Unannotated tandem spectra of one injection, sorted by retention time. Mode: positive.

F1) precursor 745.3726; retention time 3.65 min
W (0-5%) | 194.1175,134.0965
M (5-25%) | 355.2016,224.1281
S (25-60%) | 212.1282
Vs (60-100%) | 144.0808

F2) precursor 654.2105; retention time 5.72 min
M (5-25%) | 220.0996,329.0115,302.0238,344.0187,221.1079,222.1154,219.0913,286.9993,300.0113,205.0765,259.9885,218.0472
S (25-60%) | 248.0952
Vs (60-100%) | 301.0157

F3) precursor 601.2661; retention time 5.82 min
W (0-5%) | 249.1403,180.0441,170.0599,305.0942,171.2232,146.0242,472.8018
M (5-25%) | 259.0863,212.0707,315.0782,408.1703
S (25-60%) | 287.0820
Vs (60-100%) | 198.0551

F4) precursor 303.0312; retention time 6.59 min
M (5-25%) | 303.0319,205.0762,190.0651,271.9895,288.0088
S (25-60%) | 301.0155,207.0913,222.1155,220.0998,259.9889,246.9818,287.0004
Vs (60-100%) | 191.0730,221.1074

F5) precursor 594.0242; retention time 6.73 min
W (0-5%) | 269.0443,537.0249,327.9671
M (5-25%) | 594.0240,341.9826,359.9933,394.0128,355.9598,366.0069,324.9782,313.9868,566.0307
Vs (60-100%) | 342.9898,361.0002

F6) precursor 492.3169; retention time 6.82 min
W (0-5%) | 303.3229
M (5-25%) | 217.8766
S (25-60%) | 57.0705
Vs (60-100%) | 74.0970

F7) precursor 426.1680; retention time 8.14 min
W (0-5%) | 65.8886
M (5-25%) | 240.0183,320.0450,255.0080,218.9552,255.0720,215.0119,218.9792
S (25-60%) | 57.0706
Vs (60-100%) | 255.0417,74.0970

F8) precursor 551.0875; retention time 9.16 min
W (0-5%) | 59.0787
M (5-25%) | 335.0924,350.1149,347.1288,349.1063,303.3387,191.0692,123.0314,231.9318
Vs (60-100%) | 365.1383

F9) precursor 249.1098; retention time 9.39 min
M (5-25%) | 191.0860,193.1015,233.0957,221.0710,178.0775,221.0961,207.1168,192.0934
S (25-60%) | 219.0806,221.1327,216.0929
Vs (60-100%) | 234.1036,180.0444,206.1091

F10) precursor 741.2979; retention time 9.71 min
M (5-25%) | 474.1997,377.1463,303.3318,324.9998,205.0952,236.0949,220.1234,264.0881,294.1422,121.0653,584.2814,283.9951
S (25-60%) | 299.0186
Vs (60-100%) | 220.0996

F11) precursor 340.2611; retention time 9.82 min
W (0-5%) | 220.3206,73.7546,236.5568,59.5846
S (25-60%) | 57.0706
Vs (60-100%) | 98.9846,74.0970

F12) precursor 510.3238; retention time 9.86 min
M (5-25%) | 90.9771,169.1871
S (25-60%) | 57.0706
Vs (60-100%) | 74.0970

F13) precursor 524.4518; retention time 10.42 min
W (0-5%) | 89.0610
M (5-25%) | 184.8892
S (25-60%) | 57.0706
Vs (60-100%) | 74.0970

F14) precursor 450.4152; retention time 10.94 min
W (0-5%) | 71.0412
M (5-25%) | 303.3275
S (25-60%) | 57.0706,217.1240
Vs (60-100%) | 74.0970

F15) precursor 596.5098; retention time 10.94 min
W (0-5%) | 80.4261,86.5000,51.1149,50.5551
M (5-25%) | 303.3368,328.4107,81.7145,78.8566
S (25-60%) | 57.0707
Vs (60-100%) | 74.0970

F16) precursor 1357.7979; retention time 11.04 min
M (5-25%) | 429.2610,643.3807,469.2917,527.3336,603.3855,391.2451,549.3542
S (25-60%) | 661.3914,487.3026,679.4023,567.3654,585.3757
Vs (60-100%) | 465.2819,447.2712

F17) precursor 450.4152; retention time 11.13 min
W (0-5%) | 89.0594,276.8071,168.0191
M (5-25%) | 303.3440,53.9375
S (25-60%) | 57.0706
Vs (60-100%) | 74.0970

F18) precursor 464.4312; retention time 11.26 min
M (5-25%) | 303.3132,151.8886
S (25-60%) | 216.7667,57.0706
Vs (60-100%) | 74.0970

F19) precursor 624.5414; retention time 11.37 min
W (0-5%) | 493.4762,312.9634,186.8162
M (5-25%) | 303.3159,220.2559
S (25-60%) | 57.0706
Vs (60-100%) | 74.0970

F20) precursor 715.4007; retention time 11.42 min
M (5-25%) | 157.0237
S (25-60%) | 407.2405,147.0393,133.0238,461.2873,715.4003,389.2299,219.0605
Vs (60-100%) | 501.3209,187.0343,479.2983,143.0444,697.3896,62.9824

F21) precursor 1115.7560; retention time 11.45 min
W (0-5%) | 147.0388
M (5-25%) | 679.3807,187.0344,407.2405,143.0445,461.2856,219.0600,133.0240,519.3279,665.3619
S (25-60%) | 501.3225,479.2977
Vs (60-100%) | 697.3899,715.4001

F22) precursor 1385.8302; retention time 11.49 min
W (0-5%) | 563.3703
M (5-25%) | 599.3915,443.2766,483.3078,657.3967,541.3494,617.4018,405.2609
S (25-60%) | 501.3183,675.4074,581.3807,693.4179
Vs (60-100%) | 461.2869,479.2975

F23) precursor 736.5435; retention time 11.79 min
W (0-5%) | 217.7568
M (5-25%) | 327.0784,383.1406,439.2050
S (25-60%) | 57.0706
Vs (60-100%) | 74.0971

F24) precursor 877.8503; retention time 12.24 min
W (0-5%) | 205.2288,76.8718
M (5-25%) | 62.9822,267.9886,468.8564,194.0179,246.1643
S (25-60%) | 158.9646
Vs (60-100%) | 90.9771,129.9877

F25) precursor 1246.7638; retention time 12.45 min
W (0-5%) | 303.3219
M (5-25%) | 217.7730
S (25-60%) | 226.9516
Vs (60-100%) | 90.9772,158.9641

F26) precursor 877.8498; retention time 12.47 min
M (5-25%) | 62.9823,197.9759,303.3145
S (25-60%) | 158.9642,218.2433
Vs (60-100%) | 90.9771,129.9877

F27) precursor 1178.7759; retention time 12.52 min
W (0-5%) | 218.9791
S (25-60%) | 226.9516
Vs (60-100%) | 90.9771,158.9642

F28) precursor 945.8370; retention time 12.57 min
W (0-5%) | 175.1755
M (5-25%) | 303.3200,197.9758,209.1877,643.5484,206.0827,116.9891
S (25-60%) | 158.9642
Vs (60-100%) | 90.9772,129.9876

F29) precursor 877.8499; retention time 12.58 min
W (0-5%) | 357.9859,72.9734
M (5-25%) | 62.9825,197.9752,223.7487,260.7074
S (25-60%) | 158.9640
Vs (60-100%) | 90.9771,129.9877

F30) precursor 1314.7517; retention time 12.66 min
W (0-5%) | 303.3354,217.7949
M (5-25%) | 217.8130
Vs (60-100%) | 158.9642,90.9772,226.9517

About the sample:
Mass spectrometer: Q Exactive HF
Preparation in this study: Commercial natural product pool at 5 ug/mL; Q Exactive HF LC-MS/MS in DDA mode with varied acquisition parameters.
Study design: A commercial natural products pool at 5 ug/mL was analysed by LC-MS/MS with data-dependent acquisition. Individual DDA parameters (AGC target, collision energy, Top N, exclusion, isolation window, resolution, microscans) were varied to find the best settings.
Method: DDA, NCE 50
Dose: 5 ug/mL
Material: commercial natural products pool
Project: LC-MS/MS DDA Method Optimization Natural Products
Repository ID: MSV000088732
